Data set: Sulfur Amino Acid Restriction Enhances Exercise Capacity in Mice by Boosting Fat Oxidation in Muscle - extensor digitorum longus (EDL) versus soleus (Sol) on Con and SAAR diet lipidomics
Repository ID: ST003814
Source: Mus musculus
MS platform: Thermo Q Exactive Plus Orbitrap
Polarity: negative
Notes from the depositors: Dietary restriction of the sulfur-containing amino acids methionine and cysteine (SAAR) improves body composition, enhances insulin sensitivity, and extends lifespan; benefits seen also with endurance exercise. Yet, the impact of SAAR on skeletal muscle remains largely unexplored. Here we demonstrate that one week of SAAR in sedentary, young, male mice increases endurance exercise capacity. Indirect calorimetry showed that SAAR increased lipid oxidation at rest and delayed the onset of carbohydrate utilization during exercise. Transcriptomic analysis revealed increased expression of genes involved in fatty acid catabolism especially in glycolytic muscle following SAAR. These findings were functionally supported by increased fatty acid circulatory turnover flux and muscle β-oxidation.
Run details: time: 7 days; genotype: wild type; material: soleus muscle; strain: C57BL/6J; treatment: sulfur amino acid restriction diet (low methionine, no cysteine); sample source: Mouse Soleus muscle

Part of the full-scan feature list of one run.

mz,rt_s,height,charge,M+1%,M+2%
801.637,830,1.1e5,1,80,-
731.621,830,1.1e5,-,-,-
760.287,830,1.0e5,-,-,-
648.602,830,9.3e4,-,-,-
680.979,830,8.4e4,-,-,-
878.592,830,7.9e4,-,-,-
801.671,830,7.6e4,-,-,-
341.270,832,3.9e5,-,-,-
593.442,832,3.1e5,1,32,-
742.539,832,2.3e5,-,-,-
826.561,832,2.0e5,-,-,-
793.628,832,1.9e5,1,54,-
777.631,832,1.8e5,-,-,-
467.447,832,1.3e5,-,-,-
659.598,832,1.1e5,-,-,-
209.155,832,9.0e4,-,-,-
813.598,833,6.0e5,-,-,-
775.617,833,3.5e5,1,55,-
607.567,833,2.0e5,1,53,-
766.537,833,1.7e5,-,-,-
817.321,833,1.6e5,-,-,-
815.651,833,1.2e5,-,-,-
691.625,833,1.0e5,-,-,-
758.968,833,8.2e4,-,-,-
787.306,833,7.9e4,-,-,-
489.358,833,7.7e4,-,-,-
803.615,835,1.7e5,-,-,-
437.342,835,1.4e5,-,-,-
693.640,835,1.3e5,1,65,-
980.581,835,1.0e5,-,-,-
949.551,835,9.8e4,-,-,-
744.499,835,9.4e4,-,-,-
744.281,835,9.3e4,-,-,-
461.239,835,7.3e4,-,-,-
425.364,836,6.1e5,1,22,-
792.531,836,5.8e5,1,51,44
692.324,836,3.9e5,1,39,-
513.489,836,3.1e5,1,40,-
819.549,836,2.2e5,-,-,-
683.605,836,1.7e5,-,-,-
396.393,836,1.5e5,-,-,-
705.641,836,1.3e5,-,-,-
736.220,836,1.2e5,-,-,-
808.387,836,1.0e5,-,-,-
241.145,836,1.0e5,-,-,-
663.594,836,9.9e4,-,-,-
211.134,836,8.5e4,-,-,-
726.671,836,7.7e4,-,-,-
250.145,836,7.6e4,-,-,-
495.442,836,7.4e4,-,-,-
317.161,836,7.4e4,-,-,-
751.577,837,6.1e5,-,-,-
744.592,837,3.8e5,-,-,-
790.633,837,3.2e5,1,45,-
489.376,837,3.1e5,-,-,-
830.571,837,2.7e5,-,-,-
700.925,837,2.6e5,-,-,-
717.572,837,2.6e5,-,-,-
752.275,837,2.4e5,-,-,-
733.565,837,2.4e5,1,54,-
753.577,837,2.1e5,1,30,-
857.594,837,2.0e5,-,-,-
665.609,837,1.9e5,1,43,-
686.570,837,1.8e5,-,-,-
659.549,837,1.8e5,-,-,-
439.358,837,1.5e5,-,-,-
255.822,837,1.4e5,-,-,-
950.769,837,1.2e5,-,-,-
731.608,837,1.1e5,-,-,-
204.904,837,1.1e5,-,-,-
373.187,837,1.0e5,-,-,-
551.337,837,9.8e4,-,-,-
993.788,837,9.7e4,-,-,-
243.160,837,9.4e4,-,-,-
341.196,837,8.7e4,-,-,-
672.589,837,8.6e4,-,-,-
259.155,837,8.5e4,-,-,-
387.202,837,8.5e4,-,-,-
227.129,837,8.3e4,-,-,-
285.134,837,7.8e4,-,-,-
565.520,837,7.5e4,-,-,-
832.322,837,6.6e4,-,-,-
777.696,837,6.6e4,-,-,-
804.577,839,5.7e5,1,45,22
421.405,839,2.7e5,-,-,-
533.385,839,2.6e5,-,-,-
698.606,839,2.2e5,-,-,-
997.763,839,2.1e5,1,46,-
647.598,839,1.8e5,-,-,-
309.102,839,1.8e5,-,-,-
830.534,839,1.7e5,-,-,-
851.655,839,1.7e5,1,73,-
995.784,839,1.6e5,1,67,-
663.629,839,1.3e5,-,-,-
761.591,839,1.2e5,-,-,-
716.299,839,1.2e5,-,-,-
325.166,839,1.0e5,-,-,-
834.602,839,9.6e4,-,-,-
257.103,839,9.5e4,-,-,-
229.144,839,8.4e4,-,-,-
311.150,839,8.4e4,-,-,-
213.077,839,8.1e4,-,-,-
662.969,839,8.0e4,-,-,-
331.140,839,8.0e4,-,-,-
273.098,839,7.8e4,-,-,-
213.186,839,7.7e4,-,-,-
357.192,839,7.7e4,-,-,-
327.181,839,7.6e4,-,-,-
223.028,840,5.0e5,-,-,-
597.328,840,2.8e5,1,54,-
649.615,840,2.1e5,-,-,-
594.510,840,1.5e5,-,-,-
643.553,840,1.0e5,-,-,-
227.092,840,8.8e4,-,-,-
333.156,840,8.1e4,-,-,-
298.156,840,8.0e4,-,-,-
523.331,840,7.9e4,-,-,-
533.421,842,4.7e5,1,43,-
752.581,842,2.5e5,-,-,-
577.556,842,2.4e5,-,-,-
709.431,842,2.3e5,1,49,-
439.379,842,2.1e5,-,-,-
820.550,842,1.8e5,-,-,-
745.408,842,1.5e5,-,-,-
761.939,842,1.1e5,-,-,-
858.596,842,1.0e5,-,-,-
635.452,842,8.2e4,-,-,-
526.252,842,7.2e4,-,-,-
924.596,843,4.5e5,1,64,24
601.427,843,4.2e5,1,49,-
869.558,843,2.2e5,1,51,-
593.588,843,1.5e5,-,-,-
831.556,843,1.5e5,-,-,-
397.369,843,1.1e5,-,-,-
828.574,843,1.0e5,-,-,-
977.796,843,8.8e4,-,-,-
291.989,843,8.0e4,-,-,-
615.442,844,4.0e5,1,50,-
501.416,844,1.6e5,-,-,-
776.581,844,8.9e4,-,-,-
496.282,846,4.8e5,1,24,-
748.327,846,4.4e5,1,33,-
820.467,846,3.5e5,1,59,42
699.745,846,3.2e5,1,32,-
818.547,846,3.0e5,-,-,-
825.504,846,2.3e5,-,-,-
765.568,846,2.2e5,1,60,59
796.509,846,2.2e5,1,43,-
456.270,846,1.6e5,-,-,-
701.925,846,1.6e5,-,-,-
682.285,846,1.5e5,-,-,-
465.431,846,1.5e5,-,-,-
556.302,846,1.4e5,-,-,-
540.271,846,1.4e5,-,-,-
732.496,846,1.2e5,-,-,-
507.478,846,1.1e5,-,-,-
853.580,846,9.4e4,-,-,-
301.129,846,7.6e4,-,-,-
476.276,847,5.8e5,1,24,-
699.732,847,3.8e5,-,-,-
896.541,847,3.3e5,1,55,-
926.514,847,3.2e5,1,49,-
720.498,847,2.8e5,1,55,-
820.510,847,2.4e5,1,45,-
561.525,847,2.2e5,1,41,-
873.628,847,1.4e5,-,-,-
405.036,847,1.1e5,-,-,-
536.294,847,1.1e5,-,-,-
534.097,847,1.1e5,-,-,-
488.331,847,8.1e4,-,-,-
456.087,849,3.5e5,1,38,-
612.522,849,9.9e4,-,-,-
567.512,850,2.2e5,-,-,-
862.541,850,1.4e5,1,69,-
201.113,850,7.6e4,-,-,-
956.582,851,2.0e5,1,71,-
553.283,851,1.8e5,1,35,-
850.536,851,1.8e5,-,-,-
718.539,851,1.6e5,-,-,-
467.410,851,1.0e5,-,-,-
709.645,851,8.7e4,-,-,-
588.477,851,7.7e4,-,-,-
778.560,853,2.2e5,1,35,-
501.395,853,1.7e5,-,-,-
852.520,853,1.4e5,-,-,-
493.263,853,9.2e4,-,-,-
846.482,854,3.1e5,1,68,49
577.448,854,2.9e5,1,50,-
952.529,854,2.6e5,1,57,-
395.353,854,2.3e5,-,-,-
241.181,854,8.5e4,-,-,-
625.427,854,8.3e4,-,-,-
856.548,854,8.0e4,-,-,-
582.511,854,8.0e4,-,-,-
667.600,854,7.0e4,-,-,-
663.568,855,2.8e5,1,45,23
873.501,855,1.7e5,-,-,-
561.416,855,1.5e5,-,-,-
851.519,855,1.4e5,-,-,-
960.595,855,1.3e5,1,53,-
